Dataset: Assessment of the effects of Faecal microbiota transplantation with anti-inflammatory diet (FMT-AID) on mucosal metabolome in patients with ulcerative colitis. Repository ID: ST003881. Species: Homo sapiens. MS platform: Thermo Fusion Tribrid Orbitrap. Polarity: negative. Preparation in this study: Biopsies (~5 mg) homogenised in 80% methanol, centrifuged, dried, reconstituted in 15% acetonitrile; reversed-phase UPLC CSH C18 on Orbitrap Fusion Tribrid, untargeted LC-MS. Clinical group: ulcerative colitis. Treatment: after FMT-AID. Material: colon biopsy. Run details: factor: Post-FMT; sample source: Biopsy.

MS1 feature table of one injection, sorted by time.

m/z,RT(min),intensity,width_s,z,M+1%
253.9188,8.66,1.2e4,124,-,-
581.2354,8.66,9.7e3,14,-,-
236.0255,8.66,8.5e3,39,-,-
251.1291,8.66,8.0e3,11,-,-
388.8740,8.66,7.2e3,18,-,-
224.9993,8.66,6.5e3,12,-,-
152.0352,8.69,5.2e4,18,-,-
189.1132,8.69,2.0e4,12,-,-
241.1084,8.69,1.6e4,14,-,-
320.8865,8.69,1.2e4,62,-,-
239.0927,8.69,1.0e4,36,-,-
167.0713,8.69,1.0e4,46,-,-
289.9344,8.69,7.7e3,27,-,-
102.9377,8.69,7.7e3,25,-,-
163.0247,8.69,7.5e3,18,-,-
212.0024,8.69,7.4e3,7,-,-
325.8624,8.69,5.7e3,14,-,-
258.1713,8.72,3.4e4,7,-,-
880.8791,8.72,3.3e4,7,2,81
178.0509,8.72,3.0e4,14,-,-
218.9723,8.72,1.3e4,60,-,-
286.9699,8.72,1.2e4,64,-,-
240.0751,8.72,1.1e4,50,-,-
576.8641,8.72,1.0e4,39,-,-
246.9366,8.72,8.5e3,39,-,-
694.1739,8.72,7.3e3,11,-,-
134.9217,8.72,6.7e3,20,-,-
90.9938,8.75,4.4e4,27,-,-
731.3262,8.75,3.1e4,11,-,-
454.2214,8.75,2.6e4,7,-,-
257.0491,8.75,2.2e4,68,-,-
299.9193,8.75,1.5e4,52,-,-
209.0949,8.75,1.4e4,69,-,-
187.0400,8.75,1.1e4,14,-,-
130.9468,8.75,8.5e3,21,-,-
156.9964,8.75,7.2e3,20,-,-
453.2721,8.78,2.0e4,9,-,-
322.8869,8.78,1.9e4,85,-,-
343.2128,8.78,1.6e4,21,-,-
401.2184,8.78,1.5e4,12,-,-
251.0309,8.78,1.0e4,75,-,-
207.0662,8.78,1.0e4,20,-,-
398.8869,8.78,7.9e3,20,-,-
386.2268,8.78,6.8e3,20,-,-
357.1922,8.78,6.0e3,12,-,-
223.0955,8.81,4.7e4,9,-,-
146.9385,8.81,4.4e4,73,-,-
246.0750,8.81,3.4e4,84,-,-
440.8891,8.81,2.6e4,64,-,-
253.1447,8.81,2.5e4,11,-,-
233.0573,8.81,2.0e4,114,-,-
243.9470,8.81,1.4e4,80,-,-
173.9947,8.81,1.1e4,60,-,-
248.0725,8.81,1.1e4,78,-,-
401.1740,8.81,1.0e4,9,-,-
526.8492,8.81,7.8e3,41,-,-
237.0617,8.81,6.2e3,20,-,-
378.9186,8.84,9.2e4,55,-,-
446.9060,8.84,4.0e4,55,-,-
265.1083,8.84,2.7e4,12,-,-
429.2132,8.84,2.6e4,11,-,-
387.2390,8.84,2.6e4,9,-,-
514.8935,8.84,2.3e4,43,-,-
409.2237,8.84,2.0e4,20,-,-
114.9897,8.84,1.3e4,87,-,-
232.9319,8.84,1.2e4,89,-,-
582.8810,8.84,1.1e4,44,-,-
182.0458,8.84,1.0e4,73,-,-
174.9605,8.84,7.6e3,30,-,-
139.0399,8.84,7.6e3,9,-,-
324.8824,8.84,7.3e3,30,-,-
109.0293,8.84,6.9e3,27,-,-
230.9970,8.87,7.4e4,84,-,-
372.9016,8.87,3.3e4,85,-,-
173.9261,8.87,3.1e4,68,-,-
198.9316,8.87,2.7e4,57,-,-
255.1240,8.87,1.8e4,12,-,-
232.9148,8.87,1.6e4,82,-,-
390.8744,8.87,1.5e4,55,-,-
160.9766,8.87,1.4e4,142,-,-
183.0298,8.87,1.3e4,59,-,-
408.2161,8.87,1.0e4,27,-,-
207.9676,8.87,1.0e4,80,-,-
188.9331,8.87,8.6e3,25,-,-
100.9221,8.87,7.9e3,39,-,-
283.1189,8.87,7.8e3,16,-,-
436.8775,8.87,7.2e3,27,-,-
248.9804,8.90,9.3e4,12,-,-
316.9480,8.90,9.2e4,57,-,-
140.9859,8.90,7.2e4,171,-,-
102.9566,8.90,6.3e4,82,-,-
104.9537,8.90,2.4e4,55,-,-
458.8617,8.90,1.4e4,43,-,-
368.8898,8.90,1.3e4,50,-,-
213.9639,8.90,1.2e4,87,-,-
112.9719,8.90,1.1e4,62,-,-
520.9105,8.90,9.4e3,37,-,-
464.8787,8.90,8.9e3,39,-,-
164.0352,8.90,8.5e3,27,-,-
328.8897,8.90,8.2e3,48,-,-
249.9640,8.90,8.0e3,23,-,-
115.9066,8.90,7.9e3,39,-,-
231.5533,8.90,6.5e3,9,-,-
159.9468,8.90,6.4e3,20,-,-
223.0977,8.93,7.3e4,9,-,-
239.1290,8.93,5.1e4,9,-,-
638.2758,8.93,4.6e4,9,1,27
313.1147,8.93,4.5e4,7,-,-
421.1871,8.93,4.0e4,7,-,-
378.2037,8.93,2.8e4,7,-,-
238.9318,8.93,1.9e4,50,-,-
330.8993,8.93,1.4e4,46,-,-
203.0019,8.93,1.2e4,85,-,-
218.9635,8.93,7.0e3,30,-,-
407.2077,8.95,7.0e4,9,1,19
385.1870,8.95,4.9e4,7,-,-
339.1815,8.95,3.3e4,9,-,-
656.2866,8.95,2.3e4,11,-,-
302.1975,8.95,2.1e4,9,-,-
257.1396,8.95,1.6e4,60,-,-
306.9193,8.95,1.6e4,50,-,-
259.9338,8.95,1.1e4,66,-,-
181.0870,8.95,8.7e3,39,-,-
420.9069,8.95,8.3e3,28,-,-
265.9509,8.95,6.3e3,14,-,-
154.9904,8.98,4.0e4,7,-,-
240.0515,8.98,3.1e4,12,-,-
413.2183,8.98,2.8e4,12,-,-
226.9661,8.98,2.4e4,75,-,-
452.9230,8.98,2.2e4,50,-,-
129.9362,8.98,2.2e4,60,-,-
871.4066,8.98,2.1e4,20,-,-
326.9035,8.98,2.0e4,53,-,-
508.8766,8.98,1.9e4,48,-,-
112.9991,8.98,1.8e4,28,-,-
394.8910,8.98,1.5e4,50,-,-
209.1184,8.98,1.5e4,11,-,-
183.1026,8.98,1.3e4,59,-,-
141.0920,8.98,1.2e4,7,-,-
116.9426,8.98,7.7e3,11,-,-
292.9869,8.98,6.5e3,20,-,-
450.2071,9.01,5.5e4,7,-,-
828.4522,9.01,3.6e4,7,-,-
287.1502,9.01,3.4e4,11,-,-
213.1133,9.01,3.1e4,20,-,-
166.0509,9.01,3.1e4,18,-,-
258.9160,9.01,2.7e4,66,-,-
231.1603,9.01,2.0e4,16,-,-
316.2131,9.01,1.9e4,12,-,-
374.2550,9.01,1.1e4,7,-,-
156.9875,9.01,1.1e4,9,-,-
403.1896,9.01,1.0e4,14,-,-
266.0532,9.01,9.5e3,48,-,-
257.9192,9.01,9.5e3,60,-,-
398.8867,9.01,9.2e3,12,-,-
116.9142,9.01,8.1e3,132,-,-
395.1826,9.04,7.0e4,7,-,-
353.1608,9.04,5.9e4,7,-,-
253.1083,9.04,5.8e4,9,-,-
384.9355,9.04,3.9e4,53,-,-
209.0820,9.04,3.5e4,9,-,-
231.0516,9.04,3.2e4,101,-,-
318.8549,9.04,2.9e4,7,-,-
435.1995,9.04,2.8e4,18,2,48
483.2350,9.04,2.5e4,11,-,-
213.0153,9.04,2.2e4,46,-,-
262.9119,9.04,1.9e4,62,-,-
413.2546,9.04,1.6e4,21,-,-
300.9023,9.04,1.4e4,55,-,-
112.9878,9.04,1.1e4,27,-,-
246.5768,9.04,1.0e4,68,-,-
418.2350,9.07,7.7e4,7,-,-
372.2294,9.07,5.2e4,7,-,-
90.9941,9.07,3.5e4,25,-,-
469.2459,9.07,2.7e4,7,-,-
283.1553,9.07,2.4e4,18,-,-
504.1811,9.07,2.4e4,7,-,-
396.8913,9.07,2.3e4,52,-,-
325.2020,9.07,1.5e4,9,-,-
260.9023,9.07,1.4e4,69,-,-
215.0514,9.07,1.3e4,7,-,-
100.9258,9.07,1.2e4,85,-,-
362.9411,9.07,9.1e3,25,-,-
266.9192,9.07,8.7e3,39,-,-
662.2734,9.10,4.7e4,7,-,-
260.9164,9.10,4.3e4,68,-,-
91.0136,9.10,4.2e4,32,-,-
352.0247,9.10,3.2e4,7,-,-
417.2133,9.10,2.8e4,7,-,-
401.0880,9.10,2.5e4,7,-,-
179.0713,9.10,2.4e4,11,-,-
223.1340,9.10,2.3e4,9,-,-
299.0311,9.10,1.8e4,28,-,-
393.1721,9.10,1.4e4,21,-,-
148.9389,9.10,1.4e4,57,-,-
102.9486,9.10,1.2e4,69,-,-
181.0506,9.10,1.2e4,52,-,-
255.1603,9.10,1.1e4,36,-,-
285.1710,9.10,1.0e4,28,-,-
408.2159,9.10,9.1e3,9,-,-
